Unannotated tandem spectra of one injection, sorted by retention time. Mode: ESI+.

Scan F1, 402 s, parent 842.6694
strong (>30%): 184.053 599.501
medium (5-30%): 144.041 600.509 842.667
weak (<5%): 126.029 145.043 185.057 263.222 266.074 337.266 601.507

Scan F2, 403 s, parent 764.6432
strong (>30%): 764.644
medium (5-30%): 163.986 184.053 185.056 236.133 498.376 500.393 501.394 502.407 503.412 575.507 577.513 674.545 761.494 761.613 762.497 762.626
weak (<5%): 120.941 207.980 484.395 499.378 576.506 599.502 603.529 604.539 621.486 622.486 673.547

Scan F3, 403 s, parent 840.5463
strong (>30%): 144.041 184.053 599.505
medium (5-30%): 126.028 185.055 600.506
weak (<5%): 146.958 263.221 266.076 575.505 576.504 601.526

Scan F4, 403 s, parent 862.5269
strong (>30%): 264.009 599.503
medium (5-30%): 166.026 184.051 265.013 575.501 600.509 601.507 621.483 622.491 719.465 862.527
weak (<5%): 137.106 144.042 146.959 154.983 188.035 263.221 265.247 337.261 576.503 681.582 682.590 720.461 763.431 805.574 842.405

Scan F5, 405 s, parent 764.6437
strong (>30%): 764.643
medium (5-30%): 163.986 184.052 236.133 498.374 500.388 501.395 502.408 575.503 674.546 761.494 761.609 762.499 762.625
weak (<5%): 120.939 185.056 480.364 482.379 484.396 499.380 503.410 576.502 577.513 578.518 621.480 623.500 675.547 719.461

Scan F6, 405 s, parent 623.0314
strong (>30%): 540.003 623.030
medium (5-30%): 289.929 331.945 393.964 413.969 415.964 455.987 475.989 477.984 541.006 558.015
weak (<5%): 351.952 559.020

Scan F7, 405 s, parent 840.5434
strong (>30%): 144.041 184.053 599.502
medium (5-30%): 126.028 185.054 575.502 600.509 601.509
weak (<5%): 81.037 95.055 123.088 145.045 238.038 245.904 263.221 264.232 266.075 337.265 474.141 490.140 540.176 564.172 576.503 802.418 803.407 820.421 821.430

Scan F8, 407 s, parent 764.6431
strong (>30%): 764.642
medium (5-30%): 120.938 163.986 184.053 236.133 498.376 500.390 502.408 575.501 576.506 577.515 601.522 623.501 674.541 761.493 761.606 762.500 762.623
weak (<5%): 207.978 482.379 484.396 499.377 501.393 503.407 602.516 603.535 621.485 721.479

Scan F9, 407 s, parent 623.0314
strong (>30%): 477.986 540.005 623.032
medium (5-30%): 331.942 393.962 413.971 415.965 455.983 475.988 541.005 558.015
weak (<5%): 289.931 351.947 352.935 457.982 478.983 559.022

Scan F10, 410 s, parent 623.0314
strong (>30%): 477.985 540.003 623.032
medium (5-30%): 331.940 351.950 393.963 413.969 415.965 455.981 457.982 475.988 541.007 558.015
weak (<5%): 287.934 291.925 333.941 478.976

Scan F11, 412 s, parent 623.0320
strong (>30%): 477.985 540.003 623.032
medium (5-30%): 287.935 289.929 351.948 393.961 413.974 415.965 455.983 457.979 475.990 541.009 558.014
weak (<5%): 331.943 559.018 621.432

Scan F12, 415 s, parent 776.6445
strong (>30%): 575.501 776.645
medium (5-30%): 146.959 184.053 236.133 480.361 498.374 514.410 515.413 576.505 595.469
weak (<5%): 121.075 123.013 179.961 337.268 461.196 496.389 497.402 499.370 577.509 589.274 598.490 659.597 719.455 755.423 773.446 773.607 774.581

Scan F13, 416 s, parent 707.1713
strong (>30%): 707.170
medium (5-30%): 551.327 607.392
weak (<5%): 73.013 149.022 167.033 181.059 223.045 225.049 239.081 286.998 299.051 341.012 355.061 356.060 357.059 358.063 359.024 361.019 373.088 431.084 495.262 552.322 608.395 663.463 664.462 705.488 705.528

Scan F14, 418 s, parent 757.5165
strong (>30%): 184.053 599.505
medium (5-30%): 185.055 263.223 439.216 575.502 576.509 600.504 601.506 673.539
weak (<5%): 109.072 154.988 163.126 167.958 179.960 185.971 245.216 264.228 337.260 415.214 461.203 504.239 597.486 603.533 674.542 686.577 717.448 754.489

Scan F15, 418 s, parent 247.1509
strong (>30%): 124.060
medium (5-30%): 83.028 107.030 118.941 125.062 148.063

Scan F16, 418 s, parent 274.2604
strong (>30%): 274.260
medium (5-30%): 88.044 106.057 121.075 191.064 230.232 256.247 257.254
weak (<5%): 272.251

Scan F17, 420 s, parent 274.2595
strong (>30%): 274.260
medium (5-30%): 70.031 88.042 91.023 106.058 149.071 231.117 254.230 256.246

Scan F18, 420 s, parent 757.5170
strong (>30%): 184.053 599.500
medium (5-30%): 95.055 167.958 185.056 263.220 439.216 575.502 576.501 600.507 601.507 673.540 674.550
weak (<5%): 124.973 137.108 185.972 245.210 325.199 337.266 480.241 504.251 505.243 573.482 598.490 602.519 686.569 754.489

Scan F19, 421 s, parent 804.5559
strong (>30%): 146.957 599.506 621.487 622.491 745.483 746.491 804.557
medium (5-30%): 86.065 164.972 207.980 263.224 465.236 600.507 601.513 603.530 623.495 747.494 749.499
weak (<5%): 184.054 261.207 502.329 524.319 575.504 576.518 602.525 625.526 763.422 764.444

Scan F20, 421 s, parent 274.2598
strong (>30%): 274.260
medium (5-30%): 102.062 191.068 230.123 256.246

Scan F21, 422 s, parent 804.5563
strong (>30%): 146.958 599.503 621.486 622.491 745.481 746.483 804.558
medium (5-30%): 86.066 465.233 600.506 623.495 747.485
weak (<5%): 123.091 147.961 164.969 184.053 207.979 263.225 502.322 601.514 602.521 625.517 749.525

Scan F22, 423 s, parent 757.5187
strong (>30%): 184.053 599.503 600.508
medium (5-30%): 185.056 263.223 337.264 439.217 504.244 575.501 601.508 673.539 674.546
weak (<5%): 81.038 95.056 109.071 124.973 154.987 167.959 185.971 245.210 264.227 319.253 576.510 597.495 602.513 686.571 754.476 755.558

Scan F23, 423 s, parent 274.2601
strong (>30%): 274.260
medium (5-30%): 70.032 88.044 106.056 230.127 234.173 256.253
weak (<5%): 158.071

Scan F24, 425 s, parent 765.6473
strong (>30%): 163.986 500.392 502.407 601.518 623.502 765.646
medium (5-30%): 120.939 184.054 236.132 480.361 482.377 484.395 498.375 501.396 503.413 577.515 602.523 624.508 625.507 627.538 721.482 722.489 762.498 762.619
weak (<5%): 145.975 439.215 576.506 675.552

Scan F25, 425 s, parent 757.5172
strong (>30%): 184.052 599.503 600.506 673.538
medium (5-30%): 95.055 109.074 185.056 263.223 337.264 439.218 504.242 575.499 576.503 601.511 674.546 686.575
weak (<5%): 161.111 167.957 179.962 185.969 245.211 301.203 457.226 597.491 602.513 675.542 687.570 755.441

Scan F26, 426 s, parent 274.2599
strong (>30%): 274.261
medium (5-30%): 88.045 106.057 230.123 256.248
weak (<5%): 70.031 195.118 212.219

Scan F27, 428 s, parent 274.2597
strong (>30%): 274.261
medium (5-30%): 88.044 102.063 106.056 117.043 230.228 256.247

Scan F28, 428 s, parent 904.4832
strong (>30%): 305.968 904.481
medium (5-30%): 163.985 184.052 303.974 306.971 307.969 575.506 597.479 599.507 738.503 739.514 741.446 761.490 786.507
weak (<5%): 576.507 600.501 621.495 626.257 695.466 743.465 760.490 804.548 805.553 901.677 901.722 902.492 902.717

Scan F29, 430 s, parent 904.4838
strong (>30%): 305.969 904.483
medium (5-30%): 163.986 184.052 303.977 306.025 306.967 575.501 597.487 599.506 600.507 738.506 739.515 741.446 760.478
weak (<5%): 104.077 146.959 257.944 427.220 576.515 621.489 695.469 740.520 761.470 786.511 802.545 805.559 901.732

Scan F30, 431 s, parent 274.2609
strong (>30%): 274.259
medium (5-30%): 88.043 91.023 254.235 256.252
weak (<5%): 70.030 148.082 230.235

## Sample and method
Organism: Aphroditeola olida
Mass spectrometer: impact HD
Extract: methanol
Setting: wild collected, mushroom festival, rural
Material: mushroom fruiting body tissue
Study: Mount Pisgah Mushrooms 2019 Samples
MassIVE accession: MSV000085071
